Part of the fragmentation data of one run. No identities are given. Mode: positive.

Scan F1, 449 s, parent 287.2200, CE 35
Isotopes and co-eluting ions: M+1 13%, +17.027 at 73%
<pre>
125.0675 (30)
145.0784 (9)
161.0105 (23)
175.0136 (17)
176.1397 (33)
199.0485 (100)
203.2458 (16)
222.8619 (19)
225.1352 (25)
230.1043 (11)
241.1595 (54)
245.9066 (10)
263.7794 (25)
269.2254 (31)
</pre>

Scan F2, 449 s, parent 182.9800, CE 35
<pre>
141.8316 (100)
159.7554 (4)
</pre>

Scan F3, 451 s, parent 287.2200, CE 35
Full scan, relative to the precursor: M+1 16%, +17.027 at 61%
<pre>
147.1168 (52)
148.9590 (28)
162.7968 (24)
170.9121 (33)
198.9493 (67)
200.0611 (25)
217.0840 (26)
223.1469 (99)
227.0021 (30)
246.2249 (63)
255.9886 (26)
266.7691 (24)
269.1906 (100)
275.7888 (40)
</pre>

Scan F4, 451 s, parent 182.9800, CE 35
<pre>
141.8415 (100)
</pre>

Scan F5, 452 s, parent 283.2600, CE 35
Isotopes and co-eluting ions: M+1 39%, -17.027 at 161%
<pre>
109.1234 (3)
138.8649 (4)
149.1251 (12)
182.9153 (4)
224.9945 (4)
227.0909 (4)
241.8628 (56)
247.2284 (29)
265.2466 (100)
</pre>

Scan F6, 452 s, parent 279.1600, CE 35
<pre>
100.9526 (4)
148.8552 (11)
166.8224 (15)
204.8232 (100)
215.9156 (6)
232.9998 (5)
237.8628 (13)
248.0199 (7)
250.9692 (3)
251.9091 (9)
258.2431 (4)
260.9961 (13)
</pre>

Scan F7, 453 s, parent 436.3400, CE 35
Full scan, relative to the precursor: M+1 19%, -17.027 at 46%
<pre>
391.0945 (100)
413.3380 (5)
419.4570 (4)
422.4724 (5)
427.3080 (8)
</pre>

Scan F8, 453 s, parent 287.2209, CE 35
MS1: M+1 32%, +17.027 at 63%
<pre>
111.0550 (29)
124.9171 (16)
192.9984 (25)
198.8087 (49)
203.1495 (13)
222.9635 (18)
225.0380 (38)
226.2094 (23)
227.1328 (38)
231.1260 (36)
241.0410 (31)
245.7832 (100)
263.7547 (22)
269.3099 (17)
</pre>

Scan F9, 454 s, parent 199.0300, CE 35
<pre>
74.0352 (9)
81.0021 (22)
82.9687 (44)
96.0147 (42)
96.9236 (59)
100.0662 (11)
106.9893 (23)
124.9686 (13)
128.0371 (20)
141.8517 (11)
152.9359 (14)
157.8878 (99)
163.1327 (100)
171.2015 (17)
</pre>

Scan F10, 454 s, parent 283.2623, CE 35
<pre>
109.0930 (4)
135.1433 (4)
151.0429 (4)
165.1779 (9)
165.8145 (4)
213.0350 (24)
236.9772 (4)
241.8838 (79)
251.9849 (3)
255.1860 (3)
260.0369 (5)
262.2771 (3)
265.1786 (100)
</pre>

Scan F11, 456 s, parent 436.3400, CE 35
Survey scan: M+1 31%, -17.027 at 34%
<pre>
278.9158 (7)
331.8049 (3)
390.9531 (100)
395.0397 (7)
405.2465 (3)
418.8500 (4)
423.8796 (4)
</pre>

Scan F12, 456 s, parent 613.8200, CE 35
<pre>
355.2283 (17)
356.9666 (77)
396.3707 (32)
483.0632 (100)
</pre>

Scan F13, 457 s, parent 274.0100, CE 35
<pre>
157.2008 (45)
159.1251 (9)
186.0207 (24)
214.9827 (48)
224.9820 (20)
231.0395 (51)
232.0849 (72)
233.0484 (83)
247.1328 (23)
250.9118 (44)
253.1589 (33)
255.1963 (42)
255.9332 (100)
</pre>

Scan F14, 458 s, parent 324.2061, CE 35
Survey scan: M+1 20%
<pre>
268.1789 (100)
</pre>

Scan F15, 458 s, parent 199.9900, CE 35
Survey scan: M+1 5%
<pre>
158.8578 (100)
</pre>

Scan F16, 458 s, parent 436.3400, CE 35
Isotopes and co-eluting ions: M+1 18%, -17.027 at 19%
<pre>
278.8128 (3)
390.9676 (100)
415.9849 (3)
</pre>

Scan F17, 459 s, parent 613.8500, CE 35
<pre>
305.7551 (59)
369.2175 (24)
524.8327 (58)
595.3174 (100)
</pre>

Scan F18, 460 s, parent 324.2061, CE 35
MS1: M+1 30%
<pre>
212.1486 (4)
268.1666 (100)
</pre>

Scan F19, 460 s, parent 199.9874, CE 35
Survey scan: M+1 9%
<pre>
158.9382 (100)
176.8920 (4)
</pre>

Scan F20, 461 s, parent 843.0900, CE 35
<pre>
796.6332 (100)
</pre>

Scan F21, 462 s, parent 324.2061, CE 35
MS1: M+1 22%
<pre>
268.1585 (100)
</pre>

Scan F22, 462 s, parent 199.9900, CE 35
<pre>
158.8497 (100)
</pre>

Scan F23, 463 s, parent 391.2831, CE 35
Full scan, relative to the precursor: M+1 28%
<pre>
114.8741 (7)
148.9869 (43)
149.9678 (26)
166.9429 (22)
261.7078 (16)
279.1192 (34)
280.0957 (100)
351.2586 (12)
375.0823 (23)
</pre>

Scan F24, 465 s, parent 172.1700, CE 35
<pre>
130.8339 (100)
</pre>

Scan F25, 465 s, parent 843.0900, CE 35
<pre>
264.8584 (50)
524.1700 (28)
736.1848 (47)
796.8506 (100)
807.4029 (42)
821.8504 (13)
828.5041 (82)
</pre>

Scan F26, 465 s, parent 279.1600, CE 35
<pre>
148.8992 (15)
167.0015 (18)
195.1841 (4)
201.1701 (3)
204.7596 (100)
216.8070 (5)
232.9498 (21)
238.0546 (4)
243.2674 (3)
261.1832 (12)
</pre>

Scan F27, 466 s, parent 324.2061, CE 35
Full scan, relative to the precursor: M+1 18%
<pre>
268.1045 (25)
269.2610 (100)
</pre>

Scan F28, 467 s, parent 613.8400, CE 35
<pre>
207.5312 (100)
572.7853 (12)
596.2729 (18)
610.3333 (26)
</pre>

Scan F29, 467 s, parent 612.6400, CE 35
<pre>
287.0492 (58)
355.2749 (36)
356.2720 (49)
527.0472 (20)
594.3973 (85)
595.0203 (76)
597.8394 (100)
</pre>

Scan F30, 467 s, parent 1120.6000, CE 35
<pre>
443.0700 (47)
470.8714 (8)
666.8813 (30)
679.1974 (33)
889.9673 (18)
990.2542 (33)
1011.9594 (100)
</pre>

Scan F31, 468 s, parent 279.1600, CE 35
<pre>
149.0574 (12)
166.9958 (26)
204.7692 (100)
223.1162 (4)
237.2759 (4)
238.0020 (4)
243.1863 (3)
261.0044 (6)
</pre>

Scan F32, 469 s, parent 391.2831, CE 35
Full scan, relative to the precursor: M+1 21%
<pre>
113.0796 (36)
148.8993 (77)
150.0359 (33)
166.9142 (16)
267.2767 (23)
278.8540 (17)
279.9843 (100)
386.0331 (28)
</pre>

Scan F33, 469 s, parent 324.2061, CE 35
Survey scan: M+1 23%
<pre>
268.1938 (20)
269.1546 (100)
307.1617 (3)
</pre>

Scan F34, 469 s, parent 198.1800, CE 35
<pre>
79.0961 (5)
80.9690 (6)
82.9608 (40)
92.9151 (16)
94.8861 (17)
96.9841 (56)
98.9373 (8)
107.1045 (30)
114.0253 (6)
125.0390 (11)
142.1272 (13)
156.8709 (100)
160.1413 (7)
179.9069 (22)
</pre>

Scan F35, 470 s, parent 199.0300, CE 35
<pre>
80.9287 (37)
82.0371 (23)
82.8785 (77)
85.9602 (39)
92.9174 (27)
94.9134 (48)
96.9333 (78)
106.9170 (27)
111.0910 (100)
120.9996 (57)
143.0579 (16)
163.1188 (34)
180.2133 (22)
181.2064 (87)
</pre>

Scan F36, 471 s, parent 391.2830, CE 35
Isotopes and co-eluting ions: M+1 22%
<pre>
148.9785 (100)
150.0361 (44)
166.8342 (52)
168.0338 (18)
260.2715 (11)
261.7061 (41)
278.9348 (25)
279.9305 (68)
345.0388 (7)
348.1107 (6)
350.9786 (12)
356.0002 (8)
374.1853 (5)
375.0385 (7)
</pre>

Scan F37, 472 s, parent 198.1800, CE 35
<pre>
68.9364 (14)
82.9002 (50)
92.8616 (20)
94.9277 (9)
97.0950 (31)
107.1416 (27)
111.0684 (20)
114.0369 (13)
120.9304 (41)
125.0021 (25)
133.0619 (11)
156.8890 (100)
177.1643 (8)
181.1802 (13)
</pre>

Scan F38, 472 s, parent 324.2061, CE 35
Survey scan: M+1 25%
<pre>
269.1572 (100)
</pre>

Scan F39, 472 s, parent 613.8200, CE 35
<pre>
189.2661 (100)
210.3737 (50)
218.6737 (46)
457.9775 (33)
595.5676 (26)
</pre>

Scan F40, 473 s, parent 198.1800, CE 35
<pre>
79.0660 (40)
80.8898 (24)
82.9361 (58)
92.9502 (26)
95.0221 (34)
96.8931 (100)
99.9433 (37)
106.8995 (44)
111.0866 (22)
114.0454 (53)
121.0565 (57)
125.0247 (24)
180.0219 (39)
181.0935 (30)
</pre>

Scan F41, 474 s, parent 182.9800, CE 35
<pre>
141.9084 (100)
</pre>

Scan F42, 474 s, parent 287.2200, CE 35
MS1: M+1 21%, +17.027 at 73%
<pre>
158.9655 (32)
187.0453 (18)
198.9331 (49)
223.1096 (34)
225.0426 (91)
228.9728 (17)
231.2749 (35)
245.8256 (53)
247.0548 (20)
255.9990 (18)
259.8466 (16)
269.1703 (100)
270.9175 (17)
280.6973 (71)
</pre>

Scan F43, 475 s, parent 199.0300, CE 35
<pre>
80.9544 (35)
82.9980 (28)
95.1257 (30)
97.0611 (31)
97.9096 (15)
106.9176 (29)
114.1148 (26)
115.0919 (15)
120.9566 (27)
124.9806 (59)
127.9431 (25)
157.9912 (85)
163.0975 (26)
181.1116 (100)
</pre>

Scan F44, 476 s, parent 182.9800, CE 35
<pre>
141.8324 (100)
</pre>

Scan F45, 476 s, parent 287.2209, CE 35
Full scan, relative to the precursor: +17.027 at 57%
<pre>
131.0592 (37)
160.8581 (35)
176.1111 (32)
186.9507 (21)
194.7926 (17)
199.0046 (81)
210.8051 (21)
224.9953 (100)
246.1130 (50)
259.1669 (39)
270.9674 (11)
278.0134 (13)
</pre>

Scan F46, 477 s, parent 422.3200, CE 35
<pre>
291.7785 (20)
380.6530 (42)
391.0968 (100)
</pre>

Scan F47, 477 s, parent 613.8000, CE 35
<pre>
267.2569 (64)
357.1033 (75)
367.2252 (49)
464.7017 (24)
533.2139 (100)
539.3633 (26)
</pre>

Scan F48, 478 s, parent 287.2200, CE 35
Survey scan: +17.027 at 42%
<pre>
187.0421 (11)
199.1472 (9)
209.0554 (5)
222.7944 (7)
224.9581 (17)
227.2406 (4)
245.8756 (100)
259.2305 (5)
266.7848 (19)
269.0701 (26)
</pre>

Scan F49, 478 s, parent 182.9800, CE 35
<pre>
141.8908 (100)
</pre>

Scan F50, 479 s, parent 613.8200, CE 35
<pre>
172.9177 (31)
295.8239 (61)
306.2863 (48)
504.3312 (25)
523.7258 (28)
567.8829 (34)
576.4615 (100)
580.1021 (25)
585.2341 (51)
588.8132 (50)
595.6296 (18)
</pre>

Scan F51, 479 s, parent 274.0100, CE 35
<pre>
129.9589 (5)
186.9888 (11)
190.8823 (26)
201.2537 (8)
228.1632 (8)
232.2593 (72)
233.0027 (100)
243.0988 (8)
255.9391 (11)
</pre>

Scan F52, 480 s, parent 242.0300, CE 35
<pre>
109.1191 (8)
113.1361 (15)
196.0564 (7)
201.0565 (100)
206.2298 (20)
210.1885 (9)
223.9553 (18)
</pre>

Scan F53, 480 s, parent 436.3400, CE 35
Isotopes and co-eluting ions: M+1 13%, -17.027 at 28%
<pre>
391.0346 (100)
407.1078 (4)
</pre>

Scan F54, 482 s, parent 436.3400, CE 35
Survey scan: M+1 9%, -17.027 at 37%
<pre>
167.0228 (4)
246.2132 (8)
262.2028 (4)
278.9554 (3)
391.0026 (100)
</pre>

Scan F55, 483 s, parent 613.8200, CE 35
<pre>
261.0501 (22)
268.7229 (24)
281.0212 (76)
286.1954 (27)
371.9802 (21)
539.0255 (25)
541.9162 (56)
558.5760 (33)
572.8490 (33)
585.8713 (68)
595.0166 (45)
596.1675 (82)
606.6439 (100)
</pre>

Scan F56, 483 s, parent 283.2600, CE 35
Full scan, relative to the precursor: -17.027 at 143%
<pre>
80.9713 (4)
94.9893 (5)
111.0542 (5)
123.0167 (5)
135.0821 (14)
137.0832 (6)
140.9475 (4)
149.0943 (11)
185.1923 (5)
194.8516 (5)
236.9984 (4)
241.7941 (55)
247.2638 (42)
265.3247 (100)
</pre>

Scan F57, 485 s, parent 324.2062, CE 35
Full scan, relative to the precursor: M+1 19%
<pre>
268.1556 (100)
</pre>

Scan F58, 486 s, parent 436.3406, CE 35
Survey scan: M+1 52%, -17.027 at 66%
<pre>
278.9523 (3)
390.9832 (100)
</pre>

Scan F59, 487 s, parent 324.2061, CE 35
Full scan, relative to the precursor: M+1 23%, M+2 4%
<pre>
212.0155 (4)
268.2195 (100)
</pre>

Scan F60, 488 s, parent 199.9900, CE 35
<pre>
158.9572 (100)
</pre>

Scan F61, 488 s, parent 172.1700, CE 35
<pre>
130.9094 (100)
162.8099 (4)
</pre>

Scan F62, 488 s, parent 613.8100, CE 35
<pre>
355.9484 (28)
358.2369 (49)
506.1614 (25)
545.2737 (32)
586.6003 (21)
595.1121 (100)
599.4418 (30)
</pre>

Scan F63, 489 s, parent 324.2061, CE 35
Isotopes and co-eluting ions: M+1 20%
<pre>
212.1822 (4)
268.1579 (100)
</pre>

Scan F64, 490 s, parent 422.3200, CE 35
<pre>
376.1031 (3)
391.1480 (100)
391.8026 (3)
404.1498 (11)
405.2139 (6)
413.1933 (13)
413.9075 (4)
</pre>

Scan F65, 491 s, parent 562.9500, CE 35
<pre>
237.0246 (25)
327.0186 (70)
426.1471 (39)
495.7101 (56)
510.0960 (70)
518.4885 (56)
521.3089 (88)
522.6713 (29)
541.2949 (100)
544.8787 (77)
</pre>

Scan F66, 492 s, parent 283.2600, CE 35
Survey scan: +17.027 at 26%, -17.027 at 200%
<pre>
124.9281 (4)
132.9241 (3)
135.1522 (3)
137.0031 (5)
155.1325 (3)
191.1082 (5)
227.1138 (4)
241.8452 (22)
247.2226 (38)
248.1592 (3)
255.0995 (4)
265.2405 (100)
</pre>

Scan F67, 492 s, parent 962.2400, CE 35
<pre>
763.8707 (27)
906.9236 (100)
931.4944 (33)
944.4047 (44)
953.4147 (19)
</pre>

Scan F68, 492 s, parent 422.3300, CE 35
<pre>
175.9610 (4)
241.2785 (6)
266.3199 (10)
275.9477 (8)
337.7595 (24)
352.6702 (14)
353.8369 (13)
391.1203 (100)
394.4793 (28)
404.9319 (12)
413.7151 (13)
</pre>

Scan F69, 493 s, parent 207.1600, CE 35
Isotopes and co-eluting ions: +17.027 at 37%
<pre>
83.0595 (3)
88.9704 (16)
132.9339 (41)
144.8869 (24)
150.9567 (100)
161.0706 (11)
165.1221 (4)
178.9751 (6)
188.9717 (15)
</pre>

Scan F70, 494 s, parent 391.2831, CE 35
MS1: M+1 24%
<pre>
148.9525 (36)
149.8757 (14)
166.9456 (28)
167.9454 (15)
190.0047 (7)
240.2337 (8)
261.8456 (18)
278.8357 (15)
279.8513 (100)
351.3584 (11)
357.2806 (8)
369.7885 (9)
373.8610 (5)
375.1648 (6)
</pre>

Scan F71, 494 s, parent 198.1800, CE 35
<pre>
78.9250 (10)
82.9657 (23)
86.0681 (4)
92.9553 (8)
96.9427 (43)
100.1002 (5)
107.0216 (14)
110.0289 (8)
111.0427 (15)
114.0246 (16)
121.0844 (47)
128.1315 (11)
156.9382 (100)
180.1149 (34)
</pre>

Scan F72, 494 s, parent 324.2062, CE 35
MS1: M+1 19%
<pre>
268.0929 (25)
269.1669 (100)
</pre>

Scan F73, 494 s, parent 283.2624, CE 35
<pre>
82.9107 (5)
95.0161 (4)
199.0790 (7)
205.0473 (4)
227.2847 (4)
239.2728 (8)
241.8342 (42)
265.2509 (100)
</pre>

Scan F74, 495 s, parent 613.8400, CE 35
<pre>
193.7380 (19)
483.5948 (100)
567.4526 (39)
</pre>

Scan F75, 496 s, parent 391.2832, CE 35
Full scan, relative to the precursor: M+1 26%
<pre>
149.0042 (100)
166.8684 (38)
278.9643 (56)
279.7673 (35)
360.9159 (16)
373.9559 (15)
375.4279 (17)
</pre>

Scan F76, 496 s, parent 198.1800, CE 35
<pre>
69.0124 (23)
72.0178 (17)
80.9064 (28)
92.9890 (45)
94.9250 (21)
99.8673 (24)
106.9534 (52)
114.1130 (38)
121.0284 (21)
125.0600 (13)
128.0378 (38)
134.9441 (23)
156.8664 (100)
180.1135 (22)
</pre>

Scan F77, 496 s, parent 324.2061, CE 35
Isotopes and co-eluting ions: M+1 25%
<pre>
268.1154 (21)
269.1647 (100)
</pre>

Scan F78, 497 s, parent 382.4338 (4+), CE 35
<pre>
349.4839 (4)
350.5004 (5)
373.6664 (100)
374.5261 (10)
418.3521 (6)
424.2719 (29)
455.1697 (7)
461.0337 (6)
</pre>

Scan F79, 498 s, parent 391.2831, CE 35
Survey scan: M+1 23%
<pre>
148.8764 (30)
167.1505 (100)
167.8589 (35)
258.0355 (7)
258.7298 (17)
260.2716 (15)
261.7664 (6)
278.8688 (33)
279.9908 (48)
</pre>

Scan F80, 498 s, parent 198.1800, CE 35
<pre>
68.9949 (13)
83.0022 (44)
92.9257 (16)
94.9166 (26)
99.9383 (15)
106.9722 (31)
110.9137 (19)
114.1317 (22)
121.0053 (48)
128.0659 (25)
134.9301 (12)
139.0768 (12)
156.1097 (26)
156.9319 (100)
</pre>

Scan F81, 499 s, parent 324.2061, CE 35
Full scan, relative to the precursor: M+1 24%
<pre>
268.1983 (24)
269.1889 (100)
307.1987 (4)
</pre>

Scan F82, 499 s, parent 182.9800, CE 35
<pre>
141.8363 (100)
</pre>

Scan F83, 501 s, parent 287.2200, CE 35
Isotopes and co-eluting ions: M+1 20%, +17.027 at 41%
<pre>
123.1551 (11)
136.8511 (14)
199.1125 (66)
222.8091 (13)
225.1130 (41)
231.2016 (13)
243.0644 (22)
245.0132 (25)
245.9515 (19)
257.0014 (28)
259.1026 (10)
266.1868 (28)
269.1398 (100)
274.8961 (19)
</pre>

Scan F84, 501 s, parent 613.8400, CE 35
<pre>
358.0722 (78)
487.5827 (100)
535.4577 (64)
595.8423 (46)
</pre>

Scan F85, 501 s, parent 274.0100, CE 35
<pre>
166.7343 (43)
232.9715 (6)
239.3922 (10)
255.4523 (50)
256.9793 (100)
265.0920 (45)
</pre>

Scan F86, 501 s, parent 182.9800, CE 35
<pre>
141.8295 (100)
</pre>

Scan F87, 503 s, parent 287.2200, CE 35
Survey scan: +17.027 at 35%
<pre>
178.9958 (9)
215.1282 (12)
222.9500 (26)
240.8865 (34)
245.9463 (17)
246.9073 (18)
251.1015 (100)
268.7733 (77)
</pre>

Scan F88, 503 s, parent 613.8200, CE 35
<pre>
283.9496 (72)
517.5735 (28)
565.0499 (20)
572.7150 (69)
576.1419 (24)
578.1971 (83)
595.9761 (81)
599.3070 (100)
</pre>

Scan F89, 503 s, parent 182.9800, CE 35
<pre>
141.9079 (100)
</pre>

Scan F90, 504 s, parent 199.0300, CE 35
<pre>
68.9685 (37)
78.9620 (21)
82.9687 (65)
92.9720 (28)
97.0128 (35)
107.0119 (21)
111.0002 (58)
114.0588 (53)
120.9508 (51)
125.1384 (20)
128.1125 (46)
157.9274 (100)
163.0736 (60)
181.1740 (75)
</pre>

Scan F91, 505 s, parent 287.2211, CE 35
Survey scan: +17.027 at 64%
<pre>
106.8840 (10)
110.9197 (18)
146.9056 (34)
174.9402 (27)
189.0736 (30)
199.0372 (100)
221.1722 (19)
222.9773 (87)
224.9627 (45)
230.9014 (8)
241.0839 (16)
245.9216 (91)
266.2918 (95)
269.3157 (19)
</pre>

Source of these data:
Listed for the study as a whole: food metagenome, blank sample
Mass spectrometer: LTQ-FT (Thermo Fisher Scientific)
Sample: food: Tofu; organism: food metagenome
Dataset: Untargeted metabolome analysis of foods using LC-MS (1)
